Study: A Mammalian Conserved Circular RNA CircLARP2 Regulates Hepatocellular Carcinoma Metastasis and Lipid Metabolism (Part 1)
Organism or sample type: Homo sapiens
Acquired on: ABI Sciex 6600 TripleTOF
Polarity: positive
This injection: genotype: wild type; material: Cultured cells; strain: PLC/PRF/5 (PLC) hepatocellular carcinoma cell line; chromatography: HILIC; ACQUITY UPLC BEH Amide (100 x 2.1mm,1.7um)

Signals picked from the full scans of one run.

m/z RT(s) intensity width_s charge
370.062 382 5.5e3 8 -
393.036 382 4.7e3 4 -
284.075 382 4.5e3 5 -
125.089 382 4.2e3 13 -
468.249 382 3.6e3 3 -
383.075 382 3.4e3 7 -
226.080 382 3.1e3 5 -
568.093 382 2.7e3 3 -
668.312 382 2.7e3 3 -
1156.049 382 2.5e3 5 -
338.093 382 7.8e3 5 -
702.343 382 3.1e3 5 1
365.107 383 1.6e4 5 -
533.101 383 1.1e4 4 1
188.034 383 9.0e3 7 -
194.031 383 7.1e3 6 -
674.113 383 4.4e3 3 -
206.054 383 3.4e3 10 -
199.086 383 3.2e3 4 -
126.101 383 3.2e3 11 -
345.225 383 3.0e3 7 -
317.179 383 2.9e3 4 -
642.058 383 2.8e3 9 -
437.076 383 2.7e3 2 -
133.035 383 2.4e3 5 -
279.038 383 2.3e3 6 -
626.082 384 1.6e4 4 1
446.268 384 1.5e4 7 1
754.163 384 1.3e4 5 1
275.999 384 1.2e4 5 -
451.023 384 3.9e3 5 -
863.118 384 3.9e3 7 -
285.082 384 3.5e3 4 -
349.145 384 3.3e3 6 -
770.140 384 3.3e3 4 1
306.059 384 2.9e3 8 -
278.151 384 2.4e3 6 -
513.035 384 1.5e4 4 -
176.991 384 1.1e4 4 -
449.031 384 9.5e3 4 -
991.199 384 7.2e3 6 1
109.075 384 6.2e3 12 -
686.065 384 5.9e3 4 -
949.147 384 5.9e3 4 -
343.159 384 5.0e3 5 -
766.047 384 4.4e3 5 1
923.103 384 4.3e3 4 -
582.117 384 3.7e3 5 1
371.241 384 3.6e3 7 -
690.134 384 3.4e3 4 -
495.145 384 3.0e3 4 -
1007.170 384 3.0e3 5 -
1150.042 384 2.9e3 4 2
427.047 384 2.9e3 5 -
337.145 384 2.8e3 4 -
252.094 384 2.5e3 5 -
291.975 384 2.4e3 9 -
1150.306 384 2.3e3 4 2
475.080 385 1.7e4 4 1
431.116 385 1.6e4 4 1
1003.081 385 5.3e3 5 1
728.085 385 5.0e3 4 -
702.905 385 4.4e3 6 2
983.091 385 4.3e3 3 1
229.116 385 4.2e3 7 -
315.164 385 3.9e3 4 -
966.124 385 3.5e3 3 1
981.092 385 3.4e3 4 1
62.059 385 3.2e3 5 -
98.983 385 3.1e3 4 -
173.021 385 3.0e3 4 -
491.052 385 2.8e3 4 -
746.056 385 2.8e3 3 -
477.208 385 2.6e3 3 -
688.065 385 2.4e3 4 -
250.092 385 2.3e3 11 -
731.090 385 2.3e3 4 -
416.260 385 2.3e3 6 -
713.116 385 2.3e3 4 -
405.207 386 2.0e4 4 1
617.262 386 1.3e4 4 1
453.097 386 9.1e3 4 1
361.137 386 3.9e3 12 -
341.144 387 6.3e3 7 -
272.016 387 3.1e3 17 -
227.032 387 2.5e3 4 -
391.214 387 2.4e3 5 -
354.127 387 2.2e4 4 -
370.099 387 5.3e3 5 -
421.081 387 3.9e3 5 -
435.205 388 4.7e3 4 -
362.042 388 4.1e3 4 -
674.109 388 3.1e3 3 -
457.186 388 2.7e3 4 -
340.062 389 1.2e4 4 -
205.083 389 2.3e3 5 -
381.078 389 1.7e4 7 1
416.221 389 2.3e3 5 -
658.063 390 6.5e3 4 1
138.101 390 2.9e3 18 -
696.853 390 2.7e3 18 -
680.043 390 2.7e3 4 1
338.339 390 2.5e3 12 1
188.175 391 7.6e3 25 -
383.164 391 4.2e3 6 -
566.096 391 3.9e3 7 1
111.055 392 6.0e3 17 -
283.040 392 2.5e3 9 -
200.041 392 5.7e3 10 -
457.142 392 4.5e3 7 -
216.013 392 3.5e3 7 -
401.211 393 1.0e4 7 1
276.155 393 4.3e3 4 -
367.116 394 4.8e3 18 1
383.091 394 3.2e3 3 -
248.111 395 4.7e3 4 -
255.063 395 4.0e3 4 -
291.067 395 3.4e3 4 -
190.070 395 2.1e4 4 1
265.084 395 1.2e4 5 1
176.091 395 9.6e3 5 1
234.033 395 4.0e3 4 -
602.787 395 2.8e3 4 -
251.074 395 2.5e3 7 -
701.866 396 4.1e3 4 2
294.047 396 2.8e3 8 -
204.124 396 2.4e3 8 -
602.291 397 4.8e3 7 2
602.545 397 4.7e3 5 2
383.080 397 3.7e3 5 -
602.039 397 3.7e3 7 1
464.161 397 2.3e3 6 -
442.178 398 3.2e3 5 1
802.383 398 9.4e3 11 3
192.024 398 7.8e3 3 -
256.092 398 4.8e3 7 -
420.193 398 3.5e3 6 -
397.082 398 3.0e3 4 -
783.707 398 2.8e3 10 3
626.359 398 2.7e3 10 -
112.086 398 2.6e3 9 -
93.044 399 1.9e4 8 1
95.059 399 1.4e4 8 -
399.142 399 1.1e4 42 -
583.345 399 7.1e3 6 1
81.043 399 4.7e3 9 -
155.598 399 4.6e3 7 -
82.052 399 4.3e3 9 -
109.735 399 3.5e3 6 -
333.058 399 3.4e3 7 -
469.151 399 3.4e3 4 -
138.065 399 2.9e3 6 -
447.170 399 2.8e3 5 -
169.070 399 2.7e3 5 2
411.033 399 2.6e3 6 -
361.097 399 2.3e3 9 -
382.078 399 2.3e3 7 -
377.203 400 2.1e4 6 1
329.143 400 6.4e3 9 1
213.097 400 6.3e3 7 -
170.042 400 4.7e3 6 -
480.259 400 4.6e3 11 -
131.033 400 4.6e3 5 -
345.125 400 4.1e3 10 1
588.184 400 3.7e3 6 1
685.278 400 3.3e3 39 1
186.097 400 2.8e3 6 -
265.109 400 2.8e3 40 -
415.154 400 2.7e3 4 -
314.084 400 2.4e3 7 -
377.198 400 1.8e4 4 1
391.190 400 1.2e4 5 1
246.078 400 5.4e3 8 -
403.226 400 3.6e3 4 -
266.121 400 2.7e3 8 -
147.607 400 2.7e3 5 -
152.031 400 2.4e3 7 -
439.027 400 2.4e3 3 -
331.208 400 2.3e3 7 -
158.044 401 1.4e4 4 -
176.054 401 1.3e4 4 -
220.016 401 1.1e4 6 -
373.206 401 8.0e3 6 1
419.111 401 7.9e3 6 -
292.175 401 4.9e3 7 -
367.194 401 3.9e3 6 1
116.036 401 3.8e3 6 -
423.252 401 3.7e3 6 2
276.166 401 3.6e3 5 -
88.037 401 3.4e3 6 -
85.028 401 3.4e3 6 -
343.229 401 3.0e3 6 -
783.388 401 2.7e3 5 -
387.043 401 2.7e3 4 -
474.255 401 2.4e3 6 -
312.120 401 2.4e3 4 -
498.261 401 2.3e3 6 -
271.032 402 1.3e4 4 -
603.245 402 5.7e3 4 1
299.081 402 5.6e3 5 -
290.132 402 5.3e3 6 -
88.039 402 4.3e3 6 -
845.497 402 3.8e3 7 1
116.033 402 3.5e3 8 -
233.112 402 3.1e3 4 -
270.143 402 2.7e3 6 -
400.144 402 2.5e3 13 -
233.076 403 1.4e4 4 1
458.232 403 1.1e4 5 1
407.173 403 5.4e3 3 1
277.101 403 2.7e3 5 -
608.309 403 2.6e3 6 -
417.208 403 1.9e4 4 1
445.133 403 1.3e4 6 1
313.114 403 9.8e3 4 1
243.024 403 4.6e3 4 -
949.428 403 4.2e3 4 1
129.101 403 3.7e3 6 -
243.106 403 2.3e3 5 -
786.160 404 1.1e4 4 1
262.125 404 7.5e3 5 -
795.275 404 5.0e3 4 -
348.067 404 4.8e3 5 -
808.141 404 4.6e3 4 1
301.040 404 4.3e3 4 -
333.176 405 2.1e4 5 1
263.086 405 1.8e4 4 1
439.097 405 4.3e3 4 1
307.048 405 2.6e3 4 -
371.127 405 2.6e3 7 -
355.155 405 5.4e3 6 -
245.074 405 3.8e3 5 -
188.172 406 6.9e3 12 -
383.092 406 3.3e3 6 -
171.092 407 4.9e3 3 -
337.088 407 3.4e3 4 -
200.039 407 2.6e3 11 -
769.374 407 2.4e3 7 -
327.129 407 2.3e3 5 -
791.362 408 4.9e3 8 1
333.566 408 4.5e3 7 -
474.251 408 3.2e3 7 1
325.055 408 6.6e3 6 2
649.100 408 4.7e3 5 1
635.095 408 3.8e3 5 1
574.090 408 2.6e3 5 -
710.090 408 2.4e3 5 -
666.128 409 2.0e4 5 1
688.110 409 7.3e3 5 1
333.570 409 5.4e3 5 -
242.078 410 2.8e3 5 -
430.225 411 6.1e3 5 1
459.166 411 5.7e3 5 1
233.111 411 4.9e3 5 -
452.207 411 4.3e3 6 1
468.183 411 3.6e3 3 1
475.139 411 3.2e3 5 -
437.185 411 2.6e3 5 -
552.183 411 2.3e3 4 -
304.113 412 1.8e4 4 1
326.095 412 1.6e4 4 1
144.064 412 1.1e4 5 1
241.079 412 1.0e4 6 -
116.070 412 5.7e3 9 -
342.068 412 3.8e3 3 -
90.055 412 2.9e3 8 -
98.059 412 2.4e3 5 -
418.204 412 2.3e3 7 1
162.074 412 1.7e4 5 1
229.116 412 1.4e4 7 1
202.069 412 6.1e3 5 -
220.098 412 6.0e3 9 1
513.116 412 2.7e3 5 -
265.067 413 5.8e3 9 -
1039.989 413 3.0e3 14 1
222.996 413 3.0e3 15 -
257.050 413 2.4e3 6 -
363.185 414 2.2e4 5 1
636.080 414 5.6e3 4 1
385.165 414 5.0e3 5 -
171.094 414 4.7e3 26 1
374.212 414 4.7e3 8 -
401.141 414 4.5e3 5 1
201.014 414 4.3e3 15 -
375.220 414 2.9e3 6 1
399.034 415 7.8e3 5 1
210.086 415 5.1e3 8 -
421.017 415 3.2e3 5 1
560.214 415 3.1e3 3 -
201.087 415 3.0e3 5 -
709.381 415 2.9e3 5 1
415.144 415 2.0e4 3 1
431.114 415 1.1e4 4 1
415.005 415 2.7e3 5 -
261.034 415 2.7e3 6 -
250.092 415 2.3e3 21 -
249.094 416 7.6e3 6 -
274.066 416 7.0e3 9 1
260.170 416 4.5e3 26 -
276.164 416 3.9e3 6 1
289.160 416 3.0e3 10 -
1039.489 416 2.3e3 15 1
188.175 417 7.8e3 34 -
262.148 417 3.9e3 10 -
439.138 417 3.8e3 5 -
348.174 417 3.5e3 7 2
527.153 417 2.4e3 6 -
770.903 417 2.3e3 7 2
389.176 418 1.1e4 5 -
331.109 418 1.1e4 11 1
347.082 418 8.9e3 9 1
261.143 418 7.3e3 5 -
309.129 418 4.3e3 10 -
471.228 418 2.5e3 6 -
516.186 419 3.9e3 5 -
98.982 419 3.0e3 19 -
242.042 420 5.4e3 6 -
173.021 420 4.3e3 5 -
460.236 420 3.9e3 3 1
673.312 420 2.9e3 5 2
662.324 420 2.6e3 5 2
304.015 420 2.6e3 7 -
260.052 421 1.8e4 6 -
231.096 421 1.7e4 5 1
271.089 421 1.7e4 7 1
282.033 421 8.3e3 6 1
447.216 421 6.5e3 5 1
106.049 421 4.0e3 7 -
338.338 421 3.0e3 14 1
229.091 421 2.6e3 5 -
120.065 422 1.2e4 7 1
445.151 422 1.2e4 5 1
486.178 422 1.0e4 5 1
287.062 422 5.2e3 6 -
423.170 422 4.3e3 4 -
419.185 422 4.2e3 5 -
717.867 422 4.2e3 11 2
310.174 422 3.2e3 9 1
232.078 422 2.8e3 5 -
691.830 422 2.5e3 3 2
652.075 422 7.7e3 4 1
495.178 422 6.4e3 5 1
667.662 422 6.1e3 14 -
461.124 422 4.5e3 5 1
308.090 422 3.4e3 5 -
511.149 422 3.0e3 5 -
246.155 423 6.7e3 15 -
605.307 423 4.4e3 8 2
674.991 423 2.7e3 12 3
298.097 424 3.0e3 11 -
346.168 424 2.9e3 5 -
361.170 425 1.0e4 4 -
666.995 425 6.9e3 14 3
142.048 425 6.7e3 7 -
187.069 425 6.2e3 5 -
674.324 425 4.1e3 15 3
999.989 425 3.5e3 11 2
531.192 425 2.6e3 4 -
555.309 425 2.3e3 5 -
188.054 425 1.8e4 6 1
295.095 425 1.8e4 6 1
243.036 425 8.4e3 6 -
318.175 425 5.7e3 23 -
373.216 425 4.6e3 13 -
76.039 425 4.5e3 8 -
359.202 425 4.2e3 18 1
328.109 425 4.1e3 8 -
374.217 425 2.8e3 13 -
152.030 425 2.7e3 8 -
159.076 425 2.7e3 8 -
222.029 425 2.4e3 9 -
317.075 426 6.4e3 6 -
546.197 426 5.9e3 6 1
333.050 426 4.8e3 6 -
667.996 426 3.5e3 12 -
562.169 426 2.6e3 5 -
70.065 426 2.6e3 52 -
166.052 426 2.6e3 9 -
403.228 426 2.6e3 9 -
175.118 427 1.5e4 40 1
329.190 427 7.0e3 5 1
306.129 427 6.5e3 10 -
267.093 427 3.6e3 4 -
399.184 427 3.1e3 5 -
390.183 427 2.8e3 7 -
262.149 427 2.6e3 9 -
303.175 427 2.5e3 8 -
575.214 428 1.2e4 4 1
381.136 429 2.8e3 9 -
328.149 429 2.3e3 12 -
502.171 429 6.7e3 4 -
391.181 429 4.5e3 4 -
931.445 429 4.4e3 5 1
518.147 429 3.2e3 4 -
429.155 430 7.2e3 5 1
412.108 430 5.1e3 3 -
289.003 430 4.1e3 9 -
560.073 430 4.0e3 4 1
645.350 430 3.8e3 8 2
582.246 430 3.6e3 4 -
